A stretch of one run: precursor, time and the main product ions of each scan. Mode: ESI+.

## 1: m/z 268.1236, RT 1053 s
m_z: [100.101,111.133,126.022,133.897,137.152,154.946,168.081,174.856,185.929,208.115,210.063,210.988,212.084,226.283,238.115,248.085,249.027,250.062]
abundance: [94,66,38,31,53,808,31,184,50,44,46,999,98,49,60,45,74,40]

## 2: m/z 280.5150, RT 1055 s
m_z: [100.048,107.147,110.032,111.134,112.070,119.037,121.025,122.115,123.075,124.100,125.113,127.057,134.054,149.099,159.178,169.069,180.023,182.106,191.147,196.152,198.991,221.177,223.948,238.151,261.193,261.999,263.186,269.866]
abundance: [83,93,85,138,274,88,182,97,75,300,80,80,69,159,100,75,999,169,69,87,83,136,152,213,94,139,172,83]

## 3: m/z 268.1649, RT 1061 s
m_z: [100.058,110.058,123.111,126.109,127.970,151.053,151.928,154.959,156.115,174.887,176.895,181.991,182.227,207.959,210.959,211.126,211.943,213.020,219.147,224.133,225.053,226.131,233.178,239.209,245.770,249.071,251.042,251.897]
abundance: [64,44,82,50,54,71,74,525,70,174,58,36,52,63,999,103,102,126,39,44,65,52,44,97,88,87,79,40]

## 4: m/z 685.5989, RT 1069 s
m_z: [317.048,339.244,341.230,349.349,427.157,428.940,504.220,547.296,549.544,551.173,575.507,599.404,601.499,615.414,616.459,617.407,639.273,643.183,649.352,664.817,665.606,666.681,667.251,673.928,675.370,679.584,682.495,683.316]
abundance: [77,133,76,84,95,86,83,93,87,87,323,112,114,999,381,168,98,89,88,78,90,74,120,76,104,110,80,314]

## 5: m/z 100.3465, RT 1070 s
m_z: [100.077]
abundance: [999]

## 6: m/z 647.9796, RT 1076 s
m_z: [232.896,290.970,329.089,337.165,337.364,339.130,340.093,347.179,385.152,441.214,442.220,443.261,516.020,516.731,542.178,565.253,577.231,591.306,592.288,593.328,594.211,600.382,601.447,602.448,603.430,607.023]
abundance: [31,45,53,64,39,191,66,83,204,382,186,32,32,32,41,58,59,175,68,32,32,32,999,362,126,33]

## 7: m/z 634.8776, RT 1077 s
m_z: [313.218,314.273,335.144,337.219,338.233,339.146,339.311,340.151,341.090,365.200,393.146,411.104,413.122,493.205,503.265,510.257,537.272,551.276,563.260,575.443,576.403,577.401,601.436,602.450,603.475,613.618,617.423,633.340]
abundance: [141,76,50,150,67,135,58,42,37,42,42,48,50,49,48,40,53,88,41,999,304,125,990,426,48,40,63,37]

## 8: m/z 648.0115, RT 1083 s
m_z: [216.936,234.968,291.071,329.133,335.055,337.184,339.183,340.226,347.125,385.189,386.119,390.215,393.082,441.243,442.225,479.143,481.205,535.192,563.104,577.285,591.316,592.240,593.254,601.450,602.432,603.357,603.543,637.331]
abundance: [41,65,120,150,87,124,172,52,97,324,45,51,48,825,220,67,55,68,45,51,347,170,43,999,490,70,53,47]

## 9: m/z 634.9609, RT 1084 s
m_z: [223.036,240.912,293.034,313.182,314.206,315.030,337.235,338.297,339.124,339.338,340.243,341.010,413.162,483.320,503.347,523.298,551.231,553.236,575.444,576.444,577.434,579.231,589.438,599.400,601.471,602.435,603.569,619.486]
abundance: [50,34,34,166,51,35,183,56,99,72,46,35,37,34,32,52,61,32,838,445,94,50,39,69,999,397,104,39]

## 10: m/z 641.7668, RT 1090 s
m_z: [228.929,284.754,330.046,333.022,337.157,359.186,380.678,399.141,428.241,494.991,553.303,554.209,574.962,591.334,595.126,596.578,601.117,602.120,604.602,608.545,619.334,622.538,623.169,623.532,624.306,625.259,632.053,636.964]
abundance: [89,83,66,70,231,101,80,76,94,67,120,94,71,108,72,127,72,131,103,129,131,999,136,583,176,85,77,134]

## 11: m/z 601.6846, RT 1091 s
m_z: [245.070,265.200,317.207,319.242,331.991,334.956,335.334,339.177,340.179,376.272,448.273,489.264,499.553,503.197,507.302,509.403,510.389,527.525,528.438,545.423,546.462,547.413,551.991,567.334,575.402,576.593,582.413,583.408]
abundance: [144,467,230,456,177,129,180,221,181,145,152,157,148,166,137,387,142,845,209,999,481,177,127,145,171,161,176,196]

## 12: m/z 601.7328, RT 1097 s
m_z: [178.177,189.104,193.241,247.193,263.105,265.147,321.198,327.138,335.105,339.279,340.268,405.354,433.367,489.360,509.541,519.396,526.520,527.405,528.357,533.294,545.424,546.451,565.227,565.446,571.460,583.183,583.506,592.932]
abundance: [143,166,154,221,231,350,183,159,360,433,240,134,220,132,185,171,196,999,230,173,772,529,142,173,151,155,247,160]

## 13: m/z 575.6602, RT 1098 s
m_z: [177.089,245.130,249.179,263.141,313.216,314.270,319.190,320.342,335.092,340.164,367.391,421.303,474.837,479.289,483.453,492.584,493.181,501.389,527.452,528.545,529.341,535.156,552.026,553.829,555.384,566.379,572.432,573.255]
abundance: [78,353,82,349,999,326,692,120,207,131,155,79,76,90,99,110,84,92,81,107,78,85,114,96,104,136,76,77]

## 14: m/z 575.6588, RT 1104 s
m_z: [163.025,239.081,245.155,246.158,263.158,313.237,314.254,318.221,319.177,335.087,340.141,471.785,477.515,500.210,501.272,501.520,517.276,524.481,530.533,530.923,539.215,543.932,549.657,551.866,553.941,554.781,556.443,565.971]
abundance: [73,70,128,73,95,999,196,69,390,144,72,72,63,70,67,104,89,89,90,85,107,71,144,81,100,77,64,96]

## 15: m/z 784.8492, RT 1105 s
m_z: [359.184,413.081,439.772,469.270,502.217,502.432,520.205,522.318,577.553,597.319,598.465,599.373,631.053,641.512,683.319,722.264,723.774,732.866,738.778,751.272,753.610,755.491,760.638,762.255,763.933,766.088,767.134,767.397]
abundance: [314,698,419,470,413,380,414,536,365,507,387,999,332,375,355,382,523,381,333,341,331,477,835,646,452,337,387,602]

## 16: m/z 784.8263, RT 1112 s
m_z: [305.991,335.044,413.013,487.129,564.679,647.303,680.829,682.957,684.178,685.328,721.783,729.902,731.643,736.443,737.186,739.091,743.076,744.087,748.804,752.011,754.002,754.418,761.832,762.168,764.323,767.192,770.772,772.834]
abundance: [737,558,493,561,579,608,520,574,654,642,562,532,453,462,465,719,441,492,788,943,667,505,875,440,801,844,999,553]

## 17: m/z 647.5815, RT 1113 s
m_z: [227.116,234.995,291.059,329.084,333.133,334.122,335.117,336.121,347.096,348.134,367.139,385.146,386.173,387.195,391.106,441.245,442.258,535.265,536.252,591.310,592.265,599.585,601.327,601.804,609.459,623.345,627.971,630.396]
abundance: [31,58,74,113,42,101,527,61,143,43,42,347,72,32,56,999,309,41,38,423,136,34,46,35,33,56,41,57]

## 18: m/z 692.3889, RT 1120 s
m_z: [310.086,316.145,332.144,333.073,334.088,335.080,336.092,376.125,378.101,379.168,402.023,408.117,409.122,410.152,428.165,430.134,431.103,549.371,550.397,632.678,644.234,644.457,644.742,645.371,646.278,647.285,672.264,674.333]
abundance: [136,48,185,62,999,377,101,83,269,44,53,278,56,64,56,362,70,165,44,46,116,46,48,51,957,353,50,57]

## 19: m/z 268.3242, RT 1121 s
m_z: [106.991,132.928,155.013,176.941,186.970,210.874,225.928,249.076,250.276,250.969,258.799,265.917]
abundance: [514,508,390,852,689,661,365,930,404,917,521,999]

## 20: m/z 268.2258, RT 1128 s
m_z: [123.115,137.088,154.948,185.986,192.847,204.806,210.819,219.924,231.189,246.962,247.997,249.088,250.092,250.967,265.781]
abundance: [480,528,465,477,483,347,614,391,381,339,406,665,999,715,457]

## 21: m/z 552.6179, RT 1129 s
m_z: [359.932,361.828,362.844,471.669,489.113,489.886,490.164,490.488,490.926,491.291,491.561,491.821,492.092,492.372,492.918,493.524,493.902,494.798,496.405,496.585,506.992,510.334,521.899,522.632,523.126,523.564,524.063,532.498]
abundance: [106,999,156,57,58,62,75,83,190,120,67,157,85,108,186,59,59,70,85,54,107,59,80,79,121,113,113,64]

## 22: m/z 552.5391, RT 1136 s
m_z: [359.843,361.823,362.830,455.139,489.408,489.653,490.898,491.257,491.481,491.913,492.154,493.183,494.060,494.340,497.858,501.747,506.746,511.763,521.023,521.371,523.171,523.543,523.987,525.067,528.985,532.682,533.490,550.703]
abundance: [115,999,109,74,59,69,171,126,132,165,81,167,62,58,84,66,81,58,62,57,155,187,117,87,70,72,117,88]

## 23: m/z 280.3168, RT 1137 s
m_z: [110.126,111.041,121.078,124.052,148.018,153.009,165.171,168.044,179.957,182.069,212.054,229.022,238.116,245.191,248.057,255.724,257.851,260.715,261.171,263.151,269.085,271.085,275.909,276.810,277.212,277.724,278.283,278.801]
abundance: [297,215,131,141,157,309,130,188,999,153,155,148,141,132,145,252,290,242,195,146,152,147,478,145,324,233,189,303]

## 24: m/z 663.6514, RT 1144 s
m_z: [495.189,496.223,551.223,551.762,552.258,552.587,553.257,563.554,588.585,607.266,608.327]
abundance: [197,94,687,36,292,33,32,42,45,999,240]

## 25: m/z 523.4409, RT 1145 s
m_z: [151.061,152.084,207.196,225.181,257.084,280.116,297.147,299.299,300.209,300.369,314.241,363.709,460.366,460.805,470.141,479.241,494.272,497.116,497.495,498.086,504.870,505.299,507.198,510.876,512.886,514.959,518.835,521.553]
abundance: [245,237,400,384,348,353,600,913,956,329,250,269,446,358,419,565,355,558,299,270,538,656,581,277,420,999,315,457]

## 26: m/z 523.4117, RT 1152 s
m_z: [227.272,252.240,285.008,314.370,318.897,349.934,421.148,430.325,432.522,432.813,449.928,454.998,455.709,462.741,465.825,477.652,478.367,490.460,496.709,497.434,503.422,504.503,505.306,506.620,506.996,507.158,508.055,521.459]
abundance: [374,354,362,452,497,361,624,355,531,329,376,581,579,356,442,330,334,522,475,462,327,841,323,394,999,394,388,326]

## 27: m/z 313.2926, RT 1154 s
m_z: [109.086,109.959,115.054,122.053,123.052,135.011,137.057,139.086,142.898,150.928,162.965,181.148,186.987,219.170,220.086,237.173,239.090,247.164,249.147,253.040,257.187,258.197,263.303,265.100,279.205,285.265,293.047,296.330]
abundance: [894,104,302,161,285,187,198,129,125,282,259,120,120,524,108,583,150,370,101,146,999,131,109,226,160,180,105,246]

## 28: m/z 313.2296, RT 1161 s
m_z: [106.959,109.090,111.146,121.104,123.059,124.967,135.006,136.053,137.125,151.063,163.092,165.146,177.074,185.022,210.053,219.008,219.180,237.112,238.180,238.801,239.121,247.241,257.064,258.075,266.960,290.275,292.964,309.884]
abundance: [153,709,183,386,676,206,337,181,374,379,150,252,219,266,214,377,349,999,205,307,240,190,670,241,177,214,166,166]

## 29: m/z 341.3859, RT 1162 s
m_z: [103.002,108.990,111.139,123.058,125.140,135.143,137.175,151.093,152.089,152.928,168.117,178.991,201.153,206.897,219.079,231.022,232.116,249.035,249.276,267.137,269.234,285.148,294.034,296.298,298.897,304.288,322.111,334.058]
abundance: [445,827,606,999,330,192,270,265,232,565,414,191,221,179,294,312,193,267,292,294,197,915,198,291,235,294,558,221]

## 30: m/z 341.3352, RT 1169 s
m_z: [109.131,111.104,123.091,177.959,191.016,199.087,219.116,226.241,242.962,249.191,252.116,256.991,257.215,265.240,267.288,283.148,285.275,286.206,294.798,295.899,318.696,319.221,319.799,321.898,331.053,333.274,336.210,339.147]
abundance: [203,299,388,239,168,620,313,226,354,395,263,140,172,156,241,161,759,252,265,407,999,276,151,465,289,297,233,247]

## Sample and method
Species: Fungi
MS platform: amaZon X
Preparation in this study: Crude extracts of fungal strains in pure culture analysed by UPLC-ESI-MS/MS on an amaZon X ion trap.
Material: crude extract of pure fungal culture
Method: UPLC-ESI-MS/MS, amaZon X
Setting: root endosphere isolate
Study: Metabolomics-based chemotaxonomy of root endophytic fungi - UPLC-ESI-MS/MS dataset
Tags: Endophytes, Fungi
Accession: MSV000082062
